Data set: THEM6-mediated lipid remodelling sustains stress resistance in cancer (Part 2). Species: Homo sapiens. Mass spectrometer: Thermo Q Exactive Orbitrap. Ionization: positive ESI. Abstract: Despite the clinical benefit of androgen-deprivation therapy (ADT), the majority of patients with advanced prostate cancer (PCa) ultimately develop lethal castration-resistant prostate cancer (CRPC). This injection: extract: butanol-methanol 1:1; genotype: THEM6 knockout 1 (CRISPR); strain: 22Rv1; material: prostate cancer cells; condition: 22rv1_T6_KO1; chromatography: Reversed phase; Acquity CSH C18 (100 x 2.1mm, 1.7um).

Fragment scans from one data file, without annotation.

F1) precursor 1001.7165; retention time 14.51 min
142.9484 (100), 881.7573 (40)

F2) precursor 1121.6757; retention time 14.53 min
164.9302 (100), 262.9075 (83), 244.8967 (37), 881.7590 (34), 997.6099 (5), 133.9772 (5), 234.2442 (5)

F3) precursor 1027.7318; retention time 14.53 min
142.9484 (100), 907.7689 (36), 471.0909 (4), 98.2337 (4)

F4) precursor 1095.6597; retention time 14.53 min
164.9303 (100), 262.9070 (86), 244.8961 (34), 855.7493 (12), 401.4868 (10), 387.9681 (8), 287.2836 (8), 627.7242 (8), 112.8759 (7)

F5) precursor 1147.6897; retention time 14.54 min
164.9301 (100), 262.9073 (76), 907.7627 (44), 244.8972 (19), 879.6008 (12), 411.3708 (11), 335.2004 (11), 642.5840 (10), 170.8915 (10), 605.9568 (10), 662.8875 (10)

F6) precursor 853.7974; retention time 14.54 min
579.5267 (100), 580.5296 (67), 578.5226 (51), 553.5129 (48), 554.5137 (43), 552.5063 (38), 551.4952 (18), 95.0857 (11), 577.5170 (11), 239.2378 (9), 581.5400 (8), 71.0858 (5), 85.1014 (5), 550.4854 (5)

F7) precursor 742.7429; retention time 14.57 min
528.7788 (100), 546.7878 (81), 510.7678 (37), 495.7251 (9), 182.0098 (9), 59.0493 (9), 150.8277 (7)

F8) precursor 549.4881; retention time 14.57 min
549.4849 (100), 95.0856 (19), 85.1010 (13), 69.0702 (13), 132.9184 (11), 57.0705 (10)

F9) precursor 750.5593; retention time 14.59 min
88.1123 (100)

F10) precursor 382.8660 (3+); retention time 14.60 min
284.8893 (100), 164.9303 (62), 266.8787 (42), 262.9072 (17), 142.9484 (9), 364.8549 (6), 244.8963 (5)

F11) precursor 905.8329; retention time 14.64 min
605.5386 (100), 606.5412 (89), 543.8131 (86), 205.1532 (72), 850.2382 (66), 397.3316 (57), 442.4653 (57), 207.1069 (52)

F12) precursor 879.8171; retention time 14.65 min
596.0334 (100), 663.2676 (82), 530.9048 (79), 421.0507 (78), 753.6461 (78), 443.8792 (77), 88.1125 (74), 105.8602 (70), 62.9411 (68)

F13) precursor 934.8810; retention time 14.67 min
88.1122 (100), 223.3862 (6), 240.6508 (4)

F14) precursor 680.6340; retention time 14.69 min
680.6344 (100), 312.2893 (44), 369.3528 (5), 313.2926 (2), 77.8849 (2)

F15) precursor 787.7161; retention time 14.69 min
787.7165 (100), 147.1864 (5), 240.9235 (5), 460.3011 (5), 184.0739 (5), 395.4467 (5), 70.0277 (4)

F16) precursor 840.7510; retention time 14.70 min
840.7496 (100), 567.5251 (25), 566.5216 (21), 538.4895 (8), 552.5065 (6), 553.5105 (6), 552.2328 (5), 546.5308 (5), 173.9666 (5), 137.0435 (5), 149.9842 (5), 218.7741 (5), 154.9218 (4)

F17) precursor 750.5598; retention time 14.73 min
88.1122 (100)

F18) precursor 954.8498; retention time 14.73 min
655.5666 (100), 73.8313 (77), 476.3923 (73), 134.4664 (69), 69.3326 (67), 104.2716 (66), 102.5548 (66), 84.6567 (63)

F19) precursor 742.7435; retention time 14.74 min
528.7784 (100), 546.7908 (66), 510.7635 (40), 448.8063 (7), 598.0499 (6), 120.9879 (5)

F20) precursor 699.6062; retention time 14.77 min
699.6005 (100), 331.2616 (34), 677.9568 (23), 601.3253 (19), 171.9240 (17)

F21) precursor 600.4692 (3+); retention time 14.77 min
404.8484 (100), 415.2549 (44), 386.8374 (31), 133.0862 (22), 177.1122 (15), 600.4719 (9), 284.8889 (5), 1706.0072 (4), 221.1383 (4), 371.2290 (4)

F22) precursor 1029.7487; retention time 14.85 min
142.9482 (100), 909.7872 (46), 415.2078 (7), 482.7594 (6), 329.7399 (6)

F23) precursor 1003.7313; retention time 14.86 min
142.9481 (100), 883.7737 (38), 88.1124 (15), 762.7761 (4)

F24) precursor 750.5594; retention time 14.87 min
88.1123 (100), 91.3665 (12)

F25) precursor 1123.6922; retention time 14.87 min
262.9073 (100), 164.9308 (95), 244.8963 (52), 883.7634 (15), 464.6688 (10), 753.2536 (10), 487.0593 (10), 170.9377 (8), 93.8790 (8)

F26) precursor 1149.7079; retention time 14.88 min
262.9075 (100), 164.9303 (87), 244.8963 (52), 909.7886 (19), 244.1396 (13), 319.7947 (13), 731.0485 (13), 698.1046 (12), 315.7698 (10)

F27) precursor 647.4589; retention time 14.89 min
647.4592 (100), 441.2922 (12), 343.3296 (4), 380.0604 (4), 169.1013 (3), 263.1180 (3), 111.9989 (3), 350.3807 (3), 78.9825 (3), 86.9661 (3), 70.9761 (3)

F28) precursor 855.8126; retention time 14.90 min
581.5386 (100), 582.5421 (94), 553.5117 (80), 554.5116 (71), 580.5352 (24), 552.5032 (23), 637.4877 (21), 698.8256 (21), 258.2248 (20), 307.2860 (17), 75.0135 (16), 63.8987 (14)

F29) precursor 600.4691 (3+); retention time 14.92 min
404.8481 (100), 415.2547 (43), 386.8378 (28), 133.0863 (23), 177.1120 (13), 600.4720 (5), 284.8895 (5)

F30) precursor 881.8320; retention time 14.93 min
196.9958 (100), 837.2256 (96), 439.4494 (94), 593.1005 (84), 271.9364 (81), 232.7600 (75), 236.2020 (67), 127.0164 (66), 86.9470 (62)
